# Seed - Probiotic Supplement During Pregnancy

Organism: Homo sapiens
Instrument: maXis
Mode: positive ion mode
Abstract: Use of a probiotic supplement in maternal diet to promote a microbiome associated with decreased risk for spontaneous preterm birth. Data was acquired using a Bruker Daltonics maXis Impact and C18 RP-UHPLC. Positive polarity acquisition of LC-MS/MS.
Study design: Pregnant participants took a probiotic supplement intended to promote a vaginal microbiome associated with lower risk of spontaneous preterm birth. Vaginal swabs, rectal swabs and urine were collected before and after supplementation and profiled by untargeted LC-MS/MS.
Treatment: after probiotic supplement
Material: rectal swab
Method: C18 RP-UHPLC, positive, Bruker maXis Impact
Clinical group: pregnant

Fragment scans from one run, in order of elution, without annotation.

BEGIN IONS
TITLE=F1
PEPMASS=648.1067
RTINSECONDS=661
648.1060 100
337.1042 7
389.2505 3
447.2952 3
563.3794 3
505.3368 2
621.4150 2
409.2644 2
174.0726 2
525.3500 2
467.3094 2
496.3357 1
380.2457 1
117.0895 1
END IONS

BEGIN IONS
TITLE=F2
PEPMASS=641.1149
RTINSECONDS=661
447.2903 100
409.2655 91
467.3091 83
389.2519 65
496.3308 58
438.2875 56
380.2464 55
117.0909 53
638.4276 53
638.0901 50
505.3345 50
351.2235 46
175.1326 45
409.7684 43
END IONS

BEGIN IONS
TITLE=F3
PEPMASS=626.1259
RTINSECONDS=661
623.0327 100
624.0370 21
117.0914 12
541.0099 11
622.0293 7
175.1323 6
157.1212 5
87.0442 5
115.0745 4
559.0159 4
540.0079 3
477.9856 3
99.0795 3
542.0099 3
END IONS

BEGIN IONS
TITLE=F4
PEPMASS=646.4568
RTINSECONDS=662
447.2956 100
337.1062 91
621.4175 89
174.0705 87
467.3097 81
563.3770 78
389.2537 76
409.2650 74
438.2879 71
380.2443 62
505.3324 57
175.1314 54
261.1355 52
186.1227 49
END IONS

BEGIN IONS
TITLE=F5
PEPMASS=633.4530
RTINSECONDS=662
117.0896 100
108.0850 97
175.1321 62
447.2941 61
505.3354 58
389.2505 57
157.1219 55
87.0440 48
115.0745 47
233.1739 46
563.3777 41
137.1056 37
99.0795 34
166.1279 33
END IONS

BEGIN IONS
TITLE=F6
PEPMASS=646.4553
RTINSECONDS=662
447.2909 100
117.0900 96
409.2668 82
621.4226 81
505.3374 78
389.2518 73
563.3712 72
496.3287 68
438.2886 60
337.1038 53
380.2493 52
467.3135 46
622.4192 44
175.1330 43
END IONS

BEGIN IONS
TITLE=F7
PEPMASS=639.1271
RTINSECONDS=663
438.2890 100
389.2508 93
447.2932 92
409.2665 88
467.3079 72
496.3312 67
380.2451 61
117.0899 58
505.3359 54
438.7913 52
409.7675 47
175.1326 45
371.2401 43
467.8097 42
END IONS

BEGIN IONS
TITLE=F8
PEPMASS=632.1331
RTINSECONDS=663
108.0851 100
117.0904 88
505.3356 69
175.1324 69
447.2923 68
157.1215 63
115.0743 59
87.0434 49
233.1738 48
166.1275 46
137.1059 44
389.2524 42
563.3770 38
621.4180 36
END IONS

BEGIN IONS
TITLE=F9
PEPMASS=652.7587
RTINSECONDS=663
649.4431 100
337.1038 76
649.1105 48
649.7750 39
621.4260 19
505.3374 19
338.1107 18
648.7787 18
563.3755 13
203.0924 13
650.1104 12
652.7643 11
174.0699 11
365.1465 10
END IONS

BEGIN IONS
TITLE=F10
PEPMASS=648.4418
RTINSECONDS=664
648.4421 100
337.1035 3
447.2917 3
389.2510 2
409.2689 2
505.3320 2
563.3743 2
621.4212 2
467.3085 1
438.2901 1
117.0899 1
496.3299 1
409.7704 1
175.1307 1
END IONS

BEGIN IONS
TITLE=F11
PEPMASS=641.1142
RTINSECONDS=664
467.3093 100
438.2868 100
447.2930 92
389.2517 89
409.2663 82
380.2449 79
496.3305 66
505.3354 63
117.0897 59
409.7672 52
351.2264 48
621.4197 48
563.3773 47
438.7877 47
END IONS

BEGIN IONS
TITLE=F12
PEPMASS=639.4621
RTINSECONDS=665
447.2937 100
438.2892 94
409.2661 91
467.3077 75
389.2500 73
496.3285 72
380.2450 66
505.3347 57
467.8094 51
117.0907 46
409.7685 40
351.2248 39
438.7909 39
371.2406 34
END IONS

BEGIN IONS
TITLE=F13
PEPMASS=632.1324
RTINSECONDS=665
117.0902 100
108.0852 81
175.1319 80
447.2927 67
87.0436 56
389.2514 53
115.0751 49
563.3787 44
505.3373 43
621.4166 41
157.1216 40
233.1750 35
137.1055 35
99.0803 32
END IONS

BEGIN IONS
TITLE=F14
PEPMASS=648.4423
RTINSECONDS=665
648.4420 100
337.1059 2
389.2529 2
447.2929 2
563.3787 2
621.4222 2
496.3254 1
438.2882 1
505.3338 1
380.2435 1
438.7898 1
467.3104 1
409.2657 1
175.1323 1
END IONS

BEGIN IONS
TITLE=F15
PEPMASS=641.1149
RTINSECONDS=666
438.2876 100
409.2662 97
447.2930 91
467.3092 88
380.2464 73
389.2515 72
505.3347 57
496.3300 56
117.0905 54
438.7914 48
525.3492 47
175.1318 42
351.2258 41
380.7473 37
END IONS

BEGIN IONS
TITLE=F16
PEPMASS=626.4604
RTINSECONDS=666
623.0324 100
624.0353 29
117.0901 20
175.1321 15
87.0431 12
115.0748 11
99.0805 9
541.0076 7
233.1765 7
108.0857 6
157.1216 5
478.9940 4
559.0161 3
622.0354 3
END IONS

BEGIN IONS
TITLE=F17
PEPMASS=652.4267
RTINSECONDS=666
649.1102 100
648.7770 70
649.4449 58
337.1042 29
649.7833 13
648.4427 10
650.1088 8
563.3765 6
621.4219 5
505.3343 5
338.1076 5
174.0716 4
249.0619 4
447.2930 3
END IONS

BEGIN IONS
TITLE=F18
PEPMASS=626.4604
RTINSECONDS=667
623.0328 100
624.0353 26
117.0901 26
175.1320 18
541.0072 14
115.0747 12
87.0427 11
99.0797 10
157.1210 10
233.1741 9
478.9935 5
542.0134 5
355.0729 5
559.0243 5
END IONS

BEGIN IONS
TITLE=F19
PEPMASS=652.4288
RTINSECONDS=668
649.1108 100
648.7749 62
649.4457 55
337.1043 22
649.7798 15
648.4417 9
563.3765 6
338.1090 5
650.1132 5
447.2933 4
621.4152 4
249.0597 3
247.0474 3
505.3335 3
END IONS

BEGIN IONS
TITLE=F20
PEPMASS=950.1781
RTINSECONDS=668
175.1320 100
117.0904 96
621.4211 83
679.4624 80
737.5044 68
389.2516 65
186.1236 63
447.2939 61
505.3343 60
233.1770 56
795.5499 54
563.3768 52
157.1026 50
853.5897 46
END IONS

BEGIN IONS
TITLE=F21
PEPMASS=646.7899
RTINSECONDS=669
389.2511 100
409.2674 86
438.2871 81
447.2944 77
621.4190 76
505.3364 75
467.3071 57
117.0912 56
337.1064 54
380.2466 54
563.3738 46
175.1320 44
496.3277 42
371.2412 39
END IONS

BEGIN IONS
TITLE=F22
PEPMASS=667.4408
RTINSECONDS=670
648.4441 100
648.1049 97
648.7729 41
649.1151 34
174.0706 23
232.1134 22
175.0697 15
365.1385 15
290.1571 14
426.2352 13
115.9622 12
175.1323 12
203.0910 11
191.0224 11
END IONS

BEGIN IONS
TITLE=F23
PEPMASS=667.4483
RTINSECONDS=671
667.4541 100
648.4437 11
648.1055 11
648.7805 7
174.0732 5
409.2639 4
649.1063 4
232.1140 4
447.2958 3
117.0935 3
438.2888 3
117.9596 3
389.2496 3
225.0427 2
END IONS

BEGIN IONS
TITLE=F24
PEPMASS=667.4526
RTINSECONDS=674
667.4541 100
648.4410 5
648.1165 4
648.7715 3
447.2896 2
115.0747 2
621.4222 1
503.3175 1
261.1339 1
290.1487 1
496.3288 1
115.9641 1
371.2370 1
387.2363 1
END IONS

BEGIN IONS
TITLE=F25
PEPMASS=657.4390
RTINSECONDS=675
657.4378 100
438.2882 40
437.2777 28
447.2903 28
389.2512 27
466.2998 25
409.2664 25
467.3088 24
380.2474 23
496.3304 19
505.3347 19
117.0909 18
445.2782 18
115.0755 17
END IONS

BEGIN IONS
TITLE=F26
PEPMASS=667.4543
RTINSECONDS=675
667.4534 100
648.1072 3
648.7677 2
648.4441 2
447.2917 2
467.3068 1
496.3267 1
409.2713 1
621.4205 1
438.2857 1
389.2498 1
505.3457 1
380.2458 1
563.3763 1
END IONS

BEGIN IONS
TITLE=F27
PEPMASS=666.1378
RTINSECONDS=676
648.1097 100
175.1311 100
621.4197 97
563.3790 95
447.2944 95
648.4504 82
505.3360 80
525.3489 69
233.1749 67
438.2951 66
380.2481 66
467.3090 65
409.2675 62
387.2369 60
END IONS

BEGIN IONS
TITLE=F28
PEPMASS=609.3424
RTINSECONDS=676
609.3389 100
607.3234 19
355.0689 5
356.0658 3
115.9608 3
239.0973 2
281.0551 2
END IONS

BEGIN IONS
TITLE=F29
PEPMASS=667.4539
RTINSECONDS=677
667.4543 100
447.2938 1
389.2534 1
467.3083 1
409.2652 1
438.2907 1
525.3571 1
117.0885 1
467.8070 1
621.4226 1
380.2452 1
496.3321 1
505.3328 1
115.0739 1
END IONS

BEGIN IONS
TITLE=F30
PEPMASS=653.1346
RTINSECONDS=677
337.1065 100
175.1326 62
117.0902 57
108.0852 48
389.2521 43
115.0751 39
505.3356 34
447.2933 31
157.1210 30
563.3752 29
619.4053 27
87.0436 26
99.0789 26
233.1751 23
END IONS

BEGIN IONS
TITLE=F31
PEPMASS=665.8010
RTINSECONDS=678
409.2669 100
438.2898 78
467.3116 77
505.3359 74
447.2934 69
389.2509 66
621.4250 66
496.8329 60
409.7689 46
438.7917 44
563.3748 44
496.3326 44
174.0696 39
380.2436 37
END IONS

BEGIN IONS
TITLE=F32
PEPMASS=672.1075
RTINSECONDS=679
668.4578 100
668.7915 100
669.1280 39
672.1147 19
668.1222 18
669.4585 12
667.7925 5
307.1047 5
621.4126 5
669.8026 4
249.0613 4
563.3785 3
365.1332 3
483.2278 3
END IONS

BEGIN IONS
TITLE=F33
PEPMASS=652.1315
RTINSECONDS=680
648.7755 100
337.1031 84
649.1096 60
117.0918 52
108.0850 47
157.1223 42
648.4408 38
505.3356 34
389.2497 34
175.1331 34
99.0804 31
137.1063 30
621.4149 27
87.0431 27
END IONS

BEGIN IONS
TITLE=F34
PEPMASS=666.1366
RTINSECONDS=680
447.2923 100
409.2696 96
438.2857 87
467.3075 74
389.2507 68
505.3360 67
621.4200 63
496.3337 60
380.2473 57
563.3783 54
467.8113 52
351.2254 43
525.3485 42
438.7904 38
END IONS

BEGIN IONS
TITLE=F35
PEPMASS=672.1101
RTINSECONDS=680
668.4579 100
668.7917 96
669.1269 45
668.1240 19
672.1133 19
669.4620 11
667.7908 6
621.4180 3
668.7280 3
247.0474 3
563.3766 2
655.3593 2
157.1253 2
249.0647 2
END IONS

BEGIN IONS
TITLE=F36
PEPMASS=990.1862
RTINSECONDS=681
990.1903 100
988.6696 5
795.5407 2
563.3827 2
853.5767 2
END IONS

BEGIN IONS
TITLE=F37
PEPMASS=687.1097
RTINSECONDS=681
667.4523 100
667.7885 94
668.1264 46
668.4586 35
685.4518 14
668.7880 12
666.7900 7
667.1178 4
232.1122 4
203.0908 3
290.1588 3
233.1120 3
337.1025 3
669.1302 3
END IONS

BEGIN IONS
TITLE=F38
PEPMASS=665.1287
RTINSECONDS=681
409.2662 100
438.2865 84
447.2918 78
389.2503 73
621.4206 68
380.2433 63
525.3540 63
505.3373 62
467.3109 61
563.3801 46
467.8120 43
496.3305 37
117.0912 35
438.7901 34
END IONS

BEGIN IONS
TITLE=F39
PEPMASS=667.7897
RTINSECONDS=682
667.7897 100
447.2938 1
409.2672 1
438.2880 1
621.4216 1
467.3090 1
389.2506 1
505.3370 1
563.3786 1
END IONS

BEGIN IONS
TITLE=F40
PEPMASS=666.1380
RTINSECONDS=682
447.2941 100
438.2899 95
380.2463 95
505.3354 88
389.2516 88
496.3306 86
563.3793 86
621.4223 86
467.3062 73
409.2644 66
117.0904 51
554.3707 48
186.1239 48
467.8108 47
END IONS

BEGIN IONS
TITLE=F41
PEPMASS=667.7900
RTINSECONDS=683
667.7892 100
447.2965 1
438.2892 1
409.2680 1
621.4233 1
563.3784 1
505.3391 1
389.2503 1
END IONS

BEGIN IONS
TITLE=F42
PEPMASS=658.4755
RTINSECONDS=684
438.2880 100
467.3086 84
409.2673 79
447.2936 66
496.3288 65
380.2458 60
389.2519 54
525.3502 43
351.2254 41
117.0903 39
467.8120 39
438.7900 37
409.7707 37
505.3356 36
END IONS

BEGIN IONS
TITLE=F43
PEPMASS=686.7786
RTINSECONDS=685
667.7896 100
667.4551 98
668.1257 62
668.4545 27
668.7928 11
337.1034 4
667.1311 3
669.1266 3
261.1411 2
174.0726 2
672.1094 2
290.1533 2
485.7795 2
204.0932 2
END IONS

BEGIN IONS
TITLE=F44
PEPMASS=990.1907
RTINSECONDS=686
990.1913 100
667.7833 2
737.5013 1
621.4153 1
853.5810 1
447.2982 1
988.6884 1
668.1266 1
175.1322 1
679.4642 1
290.1594 1
563.3826 1
667.4532 1
END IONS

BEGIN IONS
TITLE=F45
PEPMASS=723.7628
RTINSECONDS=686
667.4534 100
667.7903 86
668.1216 50
685.4357 43
668.4562 25
686.4321 9
668.7917 7
687.4438 5
668.6913 3
686.8088 3
668.2206 2
END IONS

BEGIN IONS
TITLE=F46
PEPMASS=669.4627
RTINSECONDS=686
667.7896 100
667.4550 88
END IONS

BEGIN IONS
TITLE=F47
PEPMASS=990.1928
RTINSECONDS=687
990.1913 100
667.7922 1
389.2510 1
117.0895 1
680.4821 1
END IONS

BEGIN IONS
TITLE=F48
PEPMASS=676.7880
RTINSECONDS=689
676.7866 100
365.1366 27
661.4559 12
409.2649 10
337.1035 10
673.4604 9
466.2968 9
408.2616 9
437.2821 9
379.2368 8
115.0758 8
551.3303 8
438.2821 8
607.3966 7
END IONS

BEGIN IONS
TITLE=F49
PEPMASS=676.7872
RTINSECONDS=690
676.7867 100
365.1366 18
337.1057 11
408.2580 7
467.3079 6
437.2795 6
438.2878 6
387.2395 6
661.7915 5
115.0750 5
466.8082 5
437.7801 4
409.2649 4
445.2746 4
END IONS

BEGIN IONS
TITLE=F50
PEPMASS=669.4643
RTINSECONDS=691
667.7893 100
667.4548 90
END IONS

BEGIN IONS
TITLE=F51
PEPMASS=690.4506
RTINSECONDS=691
687.1361 100
687.4705 89
667.7880 55
686.8000 52
668.1246 39
687.8032 35
667.4561 30
668.4574 17
688.1412 17
668.7943 7
337.1034 3
686.4592 3
688.4664 2
687.3834 2
END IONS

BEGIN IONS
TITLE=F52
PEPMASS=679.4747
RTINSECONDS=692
677.1210 100
676.7864 72
677.4553 70
677.7897 25
365.1376 14
408.2592 13
438.2902 10
466.3026 7
337.1046 7
437.2762 6
496.3303 5
661.4534 5
661.7922 5
466.8043 4
END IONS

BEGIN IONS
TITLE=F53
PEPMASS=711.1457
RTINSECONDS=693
711.1441 100
686.7996 31
687.4702 16
667.4517 15
687.1432 14
686.4600 12
667.7886 11
668.1247 9
365.1355 7
366.1353 7
661.4424 6
688.1384 6
687.7894 6
691.4714 6
END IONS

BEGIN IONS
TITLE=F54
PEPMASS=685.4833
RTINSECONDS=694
667.7885 100
667.4540 91
668.1251 67
668.4545 33
380.2506 16
409.2659 13
438.2892 12
525.3517 12
679.4575 11
525.8557 9
438.7903 8
389.2468 8
621.4169 8
447.2808 7
END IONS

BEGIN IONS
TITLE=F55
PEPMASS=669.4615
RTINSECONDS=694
667.7894 100
667.4546 85
END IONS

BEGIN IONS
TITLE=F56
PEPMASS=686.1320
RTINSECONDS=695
686.1302 100
667.7878 11
667.4536 11
668.1219 6
467.3069 3
389.2516 3
668.4565 3
447.2933 3
409.2661 2
505.3315 2
117.0897 2
679.4606 2
438.2857 1
409.7658 1
END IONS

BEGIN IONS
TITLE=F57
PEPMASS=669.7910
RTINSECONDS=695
667.7890 100
667.4546 90
668.1230 61
END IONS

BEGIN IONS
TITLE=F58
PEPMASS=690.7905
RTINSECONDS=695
687.4709 100
687.8057 75
687.1371 62
688.1390 20
688.4716 10
686.7972 7
667.7894 7
668.1223 3
667.4558 3
668.4597 3
688.8042 2
668.7892 1
END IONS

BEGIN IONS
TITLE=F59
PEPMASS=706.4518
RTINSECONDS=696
686.8030 100
687.1367 90
687.4699 48
686.1319 22
686.4626 21
687.8052 20
365.1387 15
688.1412 11
704.7991 8
667.7833 6
680.8101 5
668.1329 4
366.1455 4
337.1052 4
END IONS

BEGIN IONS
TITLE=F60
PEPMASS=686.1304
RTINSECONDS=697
686.1300 100
667.4531 7
667.7879 7
668.1192 4
389.2486 3
447.2877 3
679.4600 3
496.3288 3
467.3049 3
525.3513 2
351.2226 2
409.7684 2
409.2630 2
117.0895 2
END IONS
